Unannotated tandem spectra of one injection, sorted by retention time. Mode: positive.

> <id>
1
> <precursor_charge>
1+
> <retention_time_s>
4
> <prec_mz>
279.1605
m/z (Th)  INTENSITY
279.1601  100
167.0332  82
149.0224  80
233.1163  66
219.1015  59
261.1487  59
201.0908  42
233.0801  41
277.1201  39
119.0353  38

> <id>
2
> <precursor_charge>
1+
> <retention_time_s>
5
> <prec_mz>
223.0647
m/z (Th)  INTENSITY
223.0622  100
177.0548  9
163.0751  8
177.0907  8
207.0323  7
205.1220  7
195.0645  6
205.0494  6
165.0905  5
203.8814  4

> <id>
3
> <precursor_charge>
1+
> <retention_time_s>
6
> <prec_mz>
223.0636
m/z (Th)  INTENSITY
223.0619  100
177.0909  8
205.1213  7
205.0855  7
195.1016  6
177.0531  6
205.0486  6
207.0312  5
195.0650  5
96.0969   4

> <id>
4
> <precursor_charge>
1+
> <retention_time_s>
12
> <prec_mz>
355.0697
m/z (Th)  INTENSITY
91.0569   100
355.0691  84
285.0089  60
303.0201  49
286.9873  41
268.9781  34
344.9505  9
114.0727  8
66.9109   7
63.0649   7

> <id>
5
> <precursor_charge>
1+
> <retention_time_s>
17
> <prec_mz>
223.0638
m/z (Th)  INTENSITY
223.0617  100
207.0325  9
177.0544  9
205.0854  8
181.0863  8
149.0959  7
163.1122  7
205.1244  6
195.1178  5
167.0698  5

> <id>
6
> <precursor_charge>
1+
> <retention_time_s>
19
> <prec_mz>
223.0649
m/z (Th)  INTENSITY
223.0618  100
163.0745  9
177.0898  6
163.1106  6
177.0542  6
205.0486  5
106.1456  5
139.0750  5
207.0325  5
205.0864  5

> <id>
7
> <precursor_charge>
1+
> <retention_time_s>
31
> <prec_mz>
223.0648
m/z (Th)  INTENSITY
223.0621  100
205.1215  10
177.0542  8
163.0739  7
205.0835  6
207.0316  6
135.0795  4
177.0904  4
167.0683  4
195.0644  4

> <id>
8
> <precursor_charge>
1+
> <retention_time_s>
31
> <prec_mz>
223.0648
m/z (Th)  INTENSITY
223.0619  100
177.0911  9
177.0538  8
207.0322  6
149.0596  6
195.0647  6
205.1223  6
163.0752  5
205.0494  5
163.1103  5

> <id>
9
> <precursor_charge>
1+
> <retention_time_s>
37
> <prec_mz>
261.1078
m/z (Th)  INTENSITY
246.0838  100
243.1118  80
95.0854   51
229.0988  36
213.0869  35
202.0951  30
243.0759  28

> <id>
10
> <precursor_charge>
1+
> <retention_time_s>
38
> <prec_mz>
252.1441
m/z (Th)  INTENSITY
192.1014  100
234.1124  91
224.1160  28
178.0864  26

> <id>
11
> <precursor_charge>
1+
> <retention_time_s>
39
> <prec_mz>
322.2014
m/z (Th)  INTENSITY
322.2029  100
322.1668  37
322.2376  11
322.1306  8
321.1859  7
322.0748  4
321.1480  3
321.2250  2

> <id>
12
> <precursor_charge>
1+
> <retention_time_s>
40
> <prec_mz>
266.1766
m/z (Th)  INTENSITY
266.1761  100
248.1274  1
248.1462  1

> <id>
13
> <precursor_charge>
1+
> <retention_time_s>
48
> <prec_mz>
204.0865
m/z (Th)  INTENSITY
126.0544  100
138.0542  21
84.0438   19
144.0647  12
176.0695  11
186.0753  10
162.0754  10
176.1056  8
168.0651  6
55.9866   4

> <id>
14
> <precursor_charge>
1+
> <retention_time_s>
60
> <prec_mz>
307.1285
m/z (Th)  INTENSITY
307.1298  100
263.1745  18
289.1188  7
245.1641  3
289.1548  3
289.0825  2
261.1237  2
162.0907  2
261.0888  2
263.1381  1

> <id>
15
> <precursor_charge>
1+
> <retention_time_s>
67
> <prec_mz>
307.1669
m/z (Th)  INTENSITY
307.1653  100
263.1749  62
289.1176  10
245.1644  9
162.0908  5
289.0815  5
227.1544  4
289.1533  3

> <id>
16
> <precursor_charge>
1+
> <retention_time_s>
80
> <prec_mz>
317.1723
m/z (Th)  INTENSITY
245.1124  100
317.1770  8

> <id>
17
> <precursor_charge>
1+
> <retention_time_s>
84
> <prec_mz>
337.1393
m/z (Th)  INTENSITY
337.1420  100
319.1305  14
319.0943  7
291.0988  5
291.1290  4
301.1198  3
319.1680  2
293.1505  2
309.1132  2
277.1198  2

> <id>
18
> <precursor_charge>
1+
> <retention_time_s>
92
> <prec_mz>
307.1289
m/z (Th)  INTENSITY
307.1313  100
289.1203  12
289.0847  3
261.1254  2
261.0902  2
289.1566  2
245.1281  2
243.0852  1
263.1378  1
290.1003  1

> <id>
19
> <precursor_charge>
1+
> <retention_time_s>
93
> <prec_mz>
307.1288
m/z (Th)  INTENSITY
307.1306  100
289.1194  11
289.0836  3
261.1246  2
245.1281  2
279.1356  2
263.1383  2
261.0912  1
243.0836  1
290.0999  1

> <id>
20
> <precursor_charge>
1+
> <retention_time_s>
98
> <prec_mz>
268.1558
m/z (Th)  INTENSITY
268.1534  100
250.1057  8
250.0700  3
222.0750  1
222.1110  1
250.1457  1
240.0867  1
204.1030  1
208.0612  1
194.0815  1

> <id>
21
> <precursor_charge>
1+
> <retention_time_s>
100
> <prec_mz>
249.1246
m/z (Th)  INTENSITY
249.1229  100
187.1225  21
231.1126  12
202.0857  4
158.0964  2
231.0763  1
144.0809  1

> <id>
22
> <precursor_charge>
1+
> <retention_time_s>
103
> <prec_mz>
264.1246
m/z (Th)  INTENSITY
264.1219  100
246.1115  10
246.0758  2
218.1170  2
218.0803  1
246.1445  1
220.1312  1
247.1075  1
236.0912  1
204.0644  1

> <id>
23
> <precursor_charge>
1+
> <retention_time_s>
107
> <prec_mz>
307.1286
m/z (Th)  INTENSITY
307.1301  100
289.1188  17
261.1240  3
289.0830  3
263.1384  2
261.0898  2
245.1288  2
279.1316  1
289.1540  1
279.1008  1

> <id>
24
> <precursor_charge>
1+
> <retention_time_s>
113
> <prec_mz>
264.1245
m/z (Th)  INTENSITY
264.1218  100
246.1113  11
246.0759  2
218.1160  2
218.0793  2
85.0279   1
246.1485  1
236.0910  1
247.1064  1
204.1016  1

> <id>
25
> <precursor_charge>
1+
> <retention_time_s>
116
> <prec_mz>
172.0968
m/z (Th)  INTENSITY
172.0977  100
83.0486   21
127.0749  13
144.1013  8
128.0701  5
113.0592  4
154.0855  4
96.0437   2
112.0752  2
144.0794  1

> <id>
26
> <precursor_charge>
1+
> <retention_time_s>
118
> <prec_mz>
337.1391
m/z (Th)  INTENSITY
337.1423  100
319.1310  20
319.0947  5
291.1355  3
291.1001  3
301.1192  2
320.1103  2
275.1393  2
277.1200  1
293.1517  1

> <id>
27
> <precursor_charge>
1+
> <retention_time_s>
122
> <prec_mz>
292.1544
m/z (Th)  INTENSITY
292.1553  100
274.1662  5
274.1042  4
274.1379  3
246.1098  1
274.0735  1
259.1272  1
275.1378  1
246.0787  1
232.0970  1

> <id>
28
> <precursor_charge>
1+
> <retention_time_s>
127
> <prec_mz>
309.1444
m/z (Th)  INTENSITY
309.1470  100
291.1350  15
291.1000  7
263.1047  3
279.1445  3
263.1396  2
292.1191  2
273.1234  2
265.1174  1
249.1226  1

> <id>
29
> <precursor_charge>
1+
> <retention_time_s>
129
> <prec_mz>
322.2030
m/z (Th)  INTENSITY
322.2030  100
304.1218  3
304.0844  2
305.1146  1
276.0828  1
304.1631  1
276.1272  1
277.1180  1
303.1335  1
286.1094  1

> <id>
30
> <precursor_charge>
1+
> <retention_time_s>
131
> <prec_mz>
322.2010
m/z (Th)  INTENSITY
322.2025  100
304.1213  3
304.0835  1
305.1155  1
276.1209  1
303.1320  1
304.1588  1
305.1509  1
276.0828  1
277.1194  1

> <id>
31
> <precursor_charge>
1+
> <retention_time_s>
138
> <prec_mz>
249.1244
m/z (Th)  INTENSITY
249.1229  100
231.1125  11
231.0811  1
231.1495  1
221.0961  1
205.1335  1
203.1194  1
232.0960  1
221.1296  1
204.1012  1

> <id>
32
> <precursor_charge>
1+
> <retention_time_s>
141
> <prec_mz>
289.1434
m/z (Th)  INTENSITY
271.0706  100
111.0435  7

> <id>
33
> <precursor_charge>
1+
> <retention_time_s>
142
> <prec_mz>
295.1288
m/z (Th)  INTENSITY
295.1306  100
277.1195  29
277.0840  5
249.1242  5
231.1131  4
233.0923  3
278.1007  3
259.1085  2
277.1555  2
263.1022  2

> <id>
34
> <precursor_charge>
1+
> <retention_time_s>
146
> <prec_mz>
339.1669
m/z (Th)  INTENSITY
339.1622  100
226.0816  18
277.1651  7
321.1512  6
267.1811  4
295.1755  3
236.0659  1
311.1718  1
321.1084  1
307.1291  1

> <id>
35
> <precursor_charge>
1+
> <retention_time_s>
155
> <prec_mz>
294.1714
m/z (Th)  INTENSITY
294.1714  100
276.0838  2
276.1205  2
276.1613  2
234.0759  1
277.1204  1
248.0904  1
150.0770  1
248.1261  1
232.0968  1

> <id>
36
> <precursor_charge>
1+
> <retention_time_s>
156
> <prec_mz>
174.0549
m/z (Th)  INTENSITY
174.0547  100
146.0596  40

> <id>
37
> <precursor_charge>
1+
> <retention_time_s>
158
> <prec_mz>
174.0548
m/z (Th)  INTENSITY
174.0546  100
146.0595  39

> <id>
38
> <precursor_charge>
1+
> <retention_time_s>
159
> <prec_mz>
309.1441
m/z (Th)  INTENSITY
309.1464  100
291.1350  11
277.1156  2
291.1007  2
263.1386  2
247.1442  1
273.1238  1
265.1547  1
291.1716  1
263.1053  1

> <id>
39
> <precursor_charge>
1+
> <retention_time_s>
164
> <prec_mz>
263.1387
m/z (Th)  INTENSITY
263.1400  100
245.1281  23
231.1123  10
216.1015  6
158.0961  5
245.0562  4
213.1019  3
245.0952  3
70.0648   2
120.0804  1

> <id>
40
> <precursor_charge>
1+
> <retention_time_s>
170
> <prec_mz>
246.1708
m/z (Th)  INTENSITY
85.0279   100
187.0962  92
218.0811  36

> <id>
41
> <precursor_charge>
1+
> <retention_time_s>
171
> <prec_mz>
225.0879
m/z (Th)  INTENSITY
225.0885  100
219.0799  5
205.0645  2
179.0807  2
207.0754  2
197.0938  2
207.1144  1
177.0701  1
161.0713  1
197.0719  1

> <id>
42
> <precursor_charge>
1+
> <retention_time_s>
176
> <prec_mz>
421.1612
m/z (Th)  INTENSITY
389.1325  100
403.1490  76
375.1584  36
334.0968  30
247.7888  21
361.1430  20
359.1596  19
403.2330  19
349.7344  17
67.9414   17

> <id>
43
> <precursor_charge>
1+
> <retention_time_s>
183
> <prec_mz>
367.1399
m/z (Th)  INTENSITY
349.1407  100
349.1782  55
335.1230  39
349.1035  37
303.1324  32
331.1273  29
350.1246  29
321.1434  29
307.1295  26
322.1303  23

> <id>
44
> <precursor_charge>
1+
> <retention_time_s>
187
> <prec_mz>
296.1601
m/z (Th)  INTENSITY
296.1597  100
162.1020  1

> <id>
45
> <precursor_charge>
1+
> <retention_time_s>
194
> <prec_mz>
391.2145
m/z (Th)  INTENSITY
373.1779  100
373.1367  100
359.1214  37
72.0088   21
227.0854  19
66.0098   19
122.0025  19
149.0951  18
345.1442  18
373.2155  18

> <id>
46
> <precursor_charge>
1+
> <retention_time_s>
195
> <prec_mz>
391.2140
m/z (Th)  INTENSITY
373.1365  100
373.1806  68
345.1488  42
331.1310  27
359.1626  24
347.1629  18
275.1400  18
232.2946  17
273.1255  17
367.0967  16

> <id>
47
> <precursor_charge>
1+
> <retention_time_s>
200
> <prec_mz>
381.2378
m/z (Th)  INTENSITY
381.2397  100
246.1845  15
229.1580  5
105.0694  4
119.0850  3
201.1634  3
109.1005  2
363.2265  1
211.1479  1
95.0852   1

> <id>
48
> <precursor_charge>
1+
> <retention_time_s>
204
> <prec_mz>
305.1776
m/z (Th)  INTENSITY
287.1407  100
245.0918  65
273.1225  41
287.1050  39
161.1078  28
243.1594  26
273.0887  25
277.1228  21
259.1111  19
143.1069  17

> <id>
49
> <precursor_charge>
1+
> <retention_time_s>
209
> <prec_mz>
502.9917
m/z (Th)  INTENSITY
328.1869  100
484.2109  91
345.1317  63
55.9151   63
165.0672  61
485.2430  59
470.1983  49
112.9526  38
419.4170  38
485.1841  38

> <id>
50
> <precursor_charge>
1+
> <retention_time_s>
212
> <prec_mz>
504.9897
m/z (Th)  INTENSITY
338.1580  100
178.0849  67
104.1062  60
487.2098  52
56.0281   36
56.0242   34
234.1125  27
335.7062  26
368.1152  26
62.0518   24

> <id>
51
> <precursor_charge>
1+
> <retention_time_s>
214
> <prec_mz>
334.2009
m/z (Th)  INTENSITY
334.2010  100
316.1893  1

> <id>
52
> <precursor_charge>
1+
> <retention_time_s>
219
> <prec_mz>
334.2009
m/z (Th)  INTENSITY
334.2009  100
316.1891  2

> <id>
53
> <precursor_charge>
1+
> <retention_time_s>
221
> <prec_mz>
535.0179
m/z (Th)  INTENSITY
516.2256  100
517.2134  96
199.0321  45
455.7102  43
279.8028  41
315.0078  40
272.9697  40
125.8865  40
279.9632  40
361.2251  39

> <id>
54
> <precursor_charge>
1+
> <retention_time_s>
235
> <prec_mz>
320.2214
m/z (Th)  INTENSITY
320.2228  100
278.2100  2
260.1997  1
302.2083  1

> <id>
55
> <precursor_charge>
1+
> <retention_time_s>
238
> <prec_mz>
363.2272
m/z (Th)  INTENSITY
345.2162  100
335.0650  59
345.1472  14
331.1307  11
345.1818  10
327.2086  10
303.1375  9
331.1714  9
279.0790  7
301.2014  6

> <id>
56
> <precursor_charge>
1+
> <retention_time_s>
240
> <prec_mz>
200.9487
m/z (Th)  INTENSITY
200.9476  100
177.0695  32
195.0804  8
176.0617  5
172.9529  4
189.0701  1

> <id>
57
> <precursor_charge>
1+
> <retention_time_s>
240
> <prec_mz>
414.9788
m/z (Th)  INTENSITY
397.1776  100
299.3716  80
387.1581  68
382.1520  52
413.1286  52
117.8380  51
337.9098  51
100.0305  49
276.7335  48
396.1479  48

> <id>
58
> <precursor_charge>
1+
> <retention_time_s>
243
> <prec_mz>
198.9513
m/z (Th)  INTENSITY
198.9497  100
193.0645  42
187.0539  29
169.0644  10
179.0486  6
165.0696  5
175.0542  3
174.0463  3
189.0701  3
170.9543  3

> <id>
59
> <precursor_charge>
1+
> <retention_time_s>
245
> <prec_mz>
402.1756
m/z (Th)  INTENSITY
236.1490  100
384.1450  75
384.1863  69
356.1539  55
342.1395  42
339.1408  35
367.1331  35
374.1669  22
366.1380  22
370.1400  21

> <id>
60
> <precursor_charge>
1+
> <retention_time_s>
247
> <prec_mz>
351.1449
m/z (Th)  INTENSITY
333.1442  100
319.1293  94
319.1653  84
333.1829  58
305.1514  46
333.1081  44
287.1396  40
291.1337  27
323.1279  26
301.1184  25

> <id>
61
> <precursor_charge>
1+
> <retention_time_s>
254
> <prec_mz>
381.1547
m/z (Th)  INTENSITY
301.0697  100
335.1396  38
349.1793  17
363.1538  15
169.0607  14
349.1403  13
353.1476  12
362.2349  11
100.9474  8
103.9167  7

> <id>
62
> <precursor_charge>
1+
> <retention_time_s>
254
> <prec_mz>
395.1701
m/z (Th)  INTENSITY
395.1667  100
199.1354  40
377.1329  14
281.1483  13
363.1179  9
383.9998  8
363.1896  8
377.1718  7
350.1318  6
375.7749  6

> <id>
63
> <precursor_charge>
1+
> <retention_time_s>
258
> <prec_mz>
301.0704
m/z (Th)  INTENSITY
301.0689  100
286.0452  1

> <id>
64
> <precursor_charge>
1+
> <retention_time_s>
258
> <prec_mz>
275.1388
m/z (Th)  INTENSITY
257.1280  100
275.1408  63
228.0887  12
242.1045  12
229.0972  12

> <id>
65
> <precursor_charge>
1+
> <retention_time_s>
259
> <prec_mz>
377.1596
m/z (Th)  INTENSITY
345.1437  100
359.1588  91
359.1138  50
359.1961  49
317.1145  45
331.1254  40
345.1059  37
349.1463  34
333.1786  29
153.8884  22

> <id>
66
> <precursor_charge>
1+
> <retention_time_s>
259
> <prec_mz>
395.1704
m/z (Th)  INTENSITY
395.1665  100
377.1324  13
363.1180  12
331.0439  9
350.1372  8
199.1353  6
377.1731  6
363.1577  6
384.0024  6
345.1101  5

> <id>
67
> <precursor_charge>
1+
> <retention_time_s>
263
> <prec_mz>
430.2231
m/z (Th)  INTENSITY
324.1949  100
430.2197  90

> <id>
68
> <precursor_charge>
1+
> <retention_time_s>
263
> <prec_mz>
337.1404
m/z (Th)  INTENSITY
245.0913  100
337.1415  90
305.1121  47
287.1017  44
259.1071  23
277.1187  16
241.0964  9
242.0803  7
270.0750  6
244.0971  6

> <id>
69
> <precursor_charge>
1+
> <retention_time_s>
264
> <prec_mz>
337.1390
m/z (Th)  INTENSITY
245.0914  100
337.1407  86
305.1123  46
287.1019  41
259.1072  23
277.1177  17
241.0968  7
242.0805  6
244.0973  5
270.0751  4

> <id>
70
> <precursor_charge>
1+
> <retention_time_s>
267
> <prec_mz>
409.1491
m/z (Th)  INTENSITY
409.1475  100
391.1822  11
349.1392  10
323.0201  10
377.1723  8
391.2275  8
377.1341  7
365.0699  7
321.0850  7
208.8708  6

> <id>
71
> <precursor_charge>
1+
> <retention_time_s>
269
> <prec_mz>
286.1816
m/z (Th)  INTENSITY
286.1794  100
258.0520  10

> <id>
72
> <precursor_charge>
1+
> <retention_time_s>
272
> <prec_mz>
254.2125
m/z (Th)  INTENSITY
254.2105  100
182.0146  3
172.0303  1
158.0146  1
84.0803   1
196.0311  1
206.0148  1
252.0209  1

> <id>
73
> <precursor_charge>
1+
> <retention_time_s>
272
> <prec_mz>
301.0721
m/z (Th)  INTENSITY
301.0703  100
286.0468  1

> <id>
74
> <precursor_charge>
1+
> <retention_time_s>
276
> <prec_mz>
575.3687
m/z (Th)  INTENSITY
575.3671  100
160.1113  12
63.9293   5
312.2329  4
301.0620  3
199.0748  1
557.3585  1
495.7236  1
152.8538  1
336.0128  1

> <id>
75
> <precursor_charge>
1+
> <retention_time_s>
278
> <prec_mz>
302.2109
m/z (Th)  INTENSITY
302.2106  100
230.1850  4
229.1814  2
284.0282  1

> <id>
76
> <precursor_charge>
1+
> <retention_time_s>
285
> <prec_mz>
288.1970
m/z (Th)  INTENSITY
288.1951  100
279.0227  1
263.9979  1

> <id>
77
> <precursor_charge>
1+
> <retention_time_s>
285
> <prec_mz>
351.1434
m/z (Th)  INTENSITY
351.1399  100
291.1376  6
333.1441  4
319.1315  4
305.1497  4
333.2220  4
323.1641  3
301.1173  3
282.1522  2
333.1815  2

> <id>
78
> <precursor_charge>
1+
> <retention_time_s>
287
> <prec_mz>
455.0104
m/z (Th)  INTENSITY
436.1872  100
220.9541  82
220.1313  69
426.1980  61
88.9968   53
410.1990  46
432.0799  45
82.0509   42
276.8375  41
112.9846  40

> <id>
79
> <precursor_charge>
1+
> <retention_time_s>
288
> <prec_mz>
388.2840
m/z (Th)  INTENSITY
388.2860  100
193.9745  3
300.0067  3
70.9087   3
163.7963  3
112.0631  3

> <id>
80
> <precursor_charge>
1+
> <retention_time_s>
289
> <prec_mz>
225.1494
m/z (Th)  INTENSITY
219.0801  100
205.0644  62
177.0694  24
213.0701  16
201.0690  12
222.0461  10
200.0609  8

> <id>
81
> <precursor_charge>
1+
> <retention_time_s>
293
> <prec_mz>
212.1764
m/z (Th)  INTENSITY
212.1750  100
192.0565  40
200.0614  11
168.0567  10
187.0532  8
140.0616  5
196.0507  3
210.0455  3

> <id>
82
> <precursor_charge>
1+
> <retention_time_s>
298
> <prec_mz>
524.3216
m/z (Th)  INTENSITY
524.3234  100
506.3098  65
450.3202  11
110.0959  9
488.2997  7

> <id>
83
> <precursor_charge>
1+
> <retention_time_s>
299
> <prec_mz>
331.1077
m/z (Th)  INTENSITY
331.1059  100
303.0498  1

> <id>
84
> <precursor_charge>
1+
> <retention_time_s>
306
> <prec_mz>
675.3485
m/z (Th)  INTENSITY
675.3459  100
601.3464  21
176.1064  16
602.3488  6
75.0376   5
234.1125  2
177.1118  1
206.1163  1
75.0418   1

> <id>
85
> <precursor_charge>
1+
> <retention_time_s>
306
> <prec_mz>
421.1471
m/z (Th)  INTENSITY
421.1486  100
403.2591  2
389.1710  1
207.0635  1
331.8483  1
393.1506  1
56.0433   1
219.1117  1

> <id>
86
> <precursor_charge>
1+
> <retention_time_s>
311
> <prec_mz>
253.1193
m/z (Th)  INTENSITY
253.1193  100
221.0912  5
161.0702  3
193.0970  2
189.0653  2
194.1047  1

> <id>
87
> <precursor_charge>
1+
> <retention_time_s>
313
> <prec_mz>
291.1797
m/z (Th)  INTENSITY
281.0373  100
273.1220  80
289.0292  67
271.0162  66
231.0973  55
263.1431  52
285.0317  47
263.1073  46
267.0206  31
273.1482  30

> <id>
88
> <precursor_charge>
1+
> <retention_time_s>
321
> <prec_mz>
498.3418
m/z (Th)  INTENSITY
498.3448  100
114.0908  73
86.0595   64
462.3194  11
480.3331  11
96.0803   6
68.0491   3
151.0750  3

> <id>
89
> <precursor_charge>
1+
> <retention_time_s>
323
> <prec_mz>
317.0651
m/z (Th)  INTENSITY
317.0644  100
302.0412  16

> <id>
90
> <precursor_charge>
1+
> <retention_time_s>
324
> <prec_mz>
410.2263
m/z (Th)  INTENSITY
410.2265  100
372.2527  1
154.0860  1
392.2129  1
373.2546  1
310.1737  1
145.1328  1

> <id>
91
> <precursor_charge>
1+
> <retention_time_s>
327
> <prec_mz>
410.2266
m/z (Th)  INTENSITY
410.2266  100
372.2521  2
154.0859  1
373.2559  1
310.1741  1
208.1334  1
133.1007  1

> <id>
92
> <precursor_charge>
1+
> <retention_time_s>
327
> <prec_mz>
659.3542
m/z (Th)  INTENSITY
659.3526  100
585.3508  20
176.1064  14
234.1116  3
206.1166  3
586.3600  2
410.1953  2
410.2540  1
313.1190  1
65.0384   1

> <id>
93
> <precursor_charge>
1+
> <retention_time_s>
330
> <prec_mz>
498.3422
m/z (Th)  INTENSITY
498.3458  100
114.0907  71
86.0595   68
480.3310  14
462.3218  14
96.0802   10
284.2217  6
151.0752  5
236.1495  5
68.0494   5

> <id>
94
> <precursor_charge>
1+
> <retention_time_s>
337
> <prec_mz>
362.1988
m/z (Th)  INTENSITY
298.2000  100

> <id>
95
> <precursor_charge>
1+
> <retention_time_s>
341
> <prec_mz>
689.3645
m/z (Th)  INTENSITY
689.3616  100
601.3470  32
176.1066  25
602.3497  13
206.1167  3
234.1123  3
177.1152  3

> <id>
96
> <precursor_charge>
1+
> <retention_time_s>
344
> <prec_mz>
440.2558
m/z (Th)  INTENSITY
408.2296  100
422.2116  14
367.2545  10
236.1648  8
422.1703  5
234.1494  4

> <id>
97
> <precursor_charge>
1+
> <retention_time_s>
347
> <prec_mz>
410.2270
m/z (Th)  INTENSITY
410.2266  100
127.0385  2
154.0857  2
145.0492  1
236.1635  1
372.2515  1
310.1737  1
392.2109  1

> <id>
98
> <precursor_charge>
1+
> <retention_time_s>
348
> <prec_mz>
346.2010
m/z (Th)  INTENSITY
346.2021  100
229.1582  22
169.0998  2
211.1468  2
118.0492  2
328.1929  1
95.0849   1

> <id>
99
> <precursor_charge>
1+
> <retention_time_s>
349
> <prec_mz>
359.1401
m/z (Th)  INTENSITY
359.1383  100
192.1013  1
176.1065  1
327.2044  1
341.1815  1
299.1365  1

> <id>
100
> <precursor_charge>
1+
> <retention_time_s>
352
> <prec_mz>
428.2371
m/z (Th)  INTENSITY
411.2270  100
369.1113  22
100.1071  17
343.8665  17
80.1149   16
205.0388  15
150.8102  14
298.7670  14
93.0624   14
117.9939  14

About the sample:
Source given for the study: environmental samples
MS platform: LTQ Orbitrap Elite
Extract: PPL solid-phase extraction
Setting: coastal pier, diel sampling
Material: seawater dissolved organic matter
Method: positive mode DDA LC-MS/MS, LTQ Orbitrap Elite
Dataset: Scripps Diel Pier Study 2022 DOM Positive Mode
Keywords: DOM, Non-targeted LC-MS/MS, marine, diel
